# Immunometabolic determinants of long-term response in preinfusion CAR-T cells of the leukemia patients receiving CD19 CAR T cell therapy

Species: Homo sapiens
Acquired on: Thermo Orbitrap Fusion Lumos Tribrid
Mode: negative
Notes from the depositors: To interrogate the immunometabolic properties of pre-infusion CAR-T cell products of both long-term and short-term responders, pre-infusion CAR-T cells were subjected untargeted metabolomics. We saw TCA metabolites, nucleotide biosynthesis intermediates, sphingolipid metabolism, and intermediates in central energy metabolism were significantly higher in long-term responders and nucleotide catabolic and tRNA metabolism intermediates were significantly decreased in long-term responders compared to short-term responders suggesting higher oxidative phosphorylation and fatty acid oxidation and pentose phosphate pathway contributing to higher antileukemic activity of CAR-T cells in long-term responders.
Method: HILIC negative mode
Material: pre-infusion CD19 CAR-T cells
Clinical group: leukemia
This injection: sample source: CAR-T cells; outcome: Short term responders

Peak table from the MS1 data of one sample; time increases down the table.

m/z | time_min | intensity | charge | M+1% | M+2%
421.006 | 8.63 | 3.8e4 | - | - | -
382.995 | 8.63 | 3.1e4 | - | - | -
121.044 | 8.64 | 2.2e5 | - | - | -
427.013 | 8.64 | 1.8e5 | 1 | 14 | -
464.969 | 8.64 | 6.8e4 | - | - | -
478.983 | 8.64 | 5.2e4 | - | - | -
236.971 | 8.65 | 7.6e4 | - | - | -
156.998 | 8.65 | 7.5e4 | - | - | -
311.015 | 8.65 | 3.9e4 | - | - | -
174.955 | 8.66 | 3.0e5 | - | - | -
268.942 | 8.66 | 1.4e5 | - | - | -
204.087 | 8.66 | 3.6e4 | - | - | -
202.118 | 8.66 | 3.6e4 | - | - | -
234.976 | 8.67 | 2.3e5 | - | - | -
121.044 | 8.67 | 2.1e5 | - | - | -
286.898 | 8.67 | 4.9e4 | - | - | -
224.989 | 8.68 | 5.8e4 | - | - | -
187.098 | 8.68 | 5.6e4 | - | - | -
211.931 | 8.68 | 5.1e4 | - | - | -
212.928 | 8.68 | 3.6e4 | - | - | -
193.036 | 8.68 | 3.0e4 | - | - | -
201.026 | 8.68 | 6.5e4 | - | - | -
213.001 | 8.68 | 5.1e4 | - | - | -
231.978 | 8.69 | 5.1e4 | - | - | -
168.028 | 8.70 | 3.1e5 | - | - | -
232.975 | 8.70 | 3.0e5 | - | - | -
124.122 | 8.70 | 2.6e5 | - | - | -
250.031 | 8.70 | 1.9e5 | - | - | -
228.049 | 8.70 | 1.2e5 | - | - | -
451.025 | 8.70 | 1.0e5 | - | - | -
267.072 | 8.70 | 8.4e4 | - | - | -
202.109 | 8.70 | 7.1e4 | - | - | -
357.104 | 8.70 | 6.7e4 | - | - | -
202.029 | 8.70 | 5.1e4 | - | - | -
215.092 | 8.70 | 4.7e4 | - | - | -
202.123 | 8.70 | 4.7e4 | - | - | -
89.814 | 8.70 | 4.6e4 | - | - | -
132.030 | 8.70 | 4.3e4 | - | - | -
112.999 | 8.71 | 2.5e5 | - | - | -
113.021 | 8.71 | 2.1e5 | - | - | -
266.005 | 8.71 | 2.1e5 | - | - | -
129.019 | 8.71 | 1.8e5 | - | - | -
312.891 | 8.71 | 1.5e5 | - | - | -
287.986 | 8.71 | 1.3e5 | - | - | -
138.971 | 8.71 | 1.3e5 | - | - | -
202.474 | 8.71 | 1.1e5 | - | - | -
298.931 | 8.71 | 9.9e4 | - | - | -
313.044 | 8.71 | 9.8e4 | - | - | -
425.017 | 8.71 | 8.7e4 | - | - | -
253.050 | 8.71 | 8.5e4 | - | - | -
202.052 | 8.71 | 8.0e4 | - | - | -
488.980 | 8.71 | 7.6e4 | - | - | -
238.910 | 8.71 | 7.3e4 | - | - | -
210.910 | 8.71 | 6.7e4 | - | - | -
274.906 | 8.71 | 5.7e4 | - | - | -
299.958 | 8.71 | 5.6e4 | - | - | -
292.912 | 8.71 | 3.7e4 | - | - | -
157.012 | 8.71 | 2.9e4 | - | - | -
244.023 | 8.72 | 3.0e5 | - | - | -
114.028 | 8.72 | 2.5e5 | - | - | -
198.984 | 8.72 | 2.4e5 | - | - | -
466.999 | 8.72 | 2.0e5 | 1 | 9 | -
276.895 | 8.72 | 1.5e5 | - | - | -
421.006 | 8.72 | 1.3e5 | - | - | -
175.946 | 8.72 | 1.2e5 | - | - | -
456.846 | 8.72 | 1.2e5 | - | - | -
98.973 | 8.72 | 8.6e4 | - | - | -
265.929 | 8.72 | 8.4e4 | - | - | -
96.960 | 8.72 | 8.0e4 | - | - | -
554.823 | 8.72 | 7.4e4 | - | - | -
564.976 | 8.72 | 7.0e4 | - | - | -
166.975 | 8.72 | 6.7e4 | - | - | -
195.054 | 8.72 | 5.1e4 | - | - | -
168.991 | 8.72 | 4.7e4 | - | - | -
191.033 | 8.72 | 4.6e4 | - | - | -
120.971 | 8.72 | 4.4e4 | - | - | -
335.075 | 8.72 | 3.7e4 | - | - | -
311.168 | 8.72 | 3.4e4 | - | - | -
202.096 | 8.73 | 2.3e5 | - | - | -
115.004 | 8.73 | 1.5e5 | - | - | -
318.877 | 8.73 | 1.1e5 | - | - | -
202.102 | 8.73 | 1.0e5 | - | - | -
266.968 | 8.73 | 5.1e4 | - | - | -
542.994 | 8.73 | 3.8e4 | - | - | -
236.957 | 8.73 | 3.5e4 | - | - | -
96.965 | 8.74 | 1.5e5 | - | - | -
201.684 | 8.74 | 1.4e5 | - | - | -
88.988 | 8.74 | 1.1e5 | - | - | -
202.472 | 8.74 | 7.5e4 | - | - | -
159.965 | 8.74 | 5.8e4 | - | - | -
79.957 | 8.74 | 3.5e4 | - | - | -
259.022 | 8.74 | 3.4e4 | - | - | -
178.292 | 8.75 | 1.1e5 | - | - | -
186.965 | 8.75 | 4.5e4 | - | - | -
238.900 | 8.75 | 4.0e4 | - | - | -
96.980 | 8.75 | 3.8e4 | - | - | -
272.089 | 8.75 | 3.0e4 | - | - | -
326.989 | 8.76 | 2.0e5 | - | - | -
210.962 | 8.76 | 1.2e5 | - | - | -
260.939 | 8.76 | 8.9e4 | - | - | -
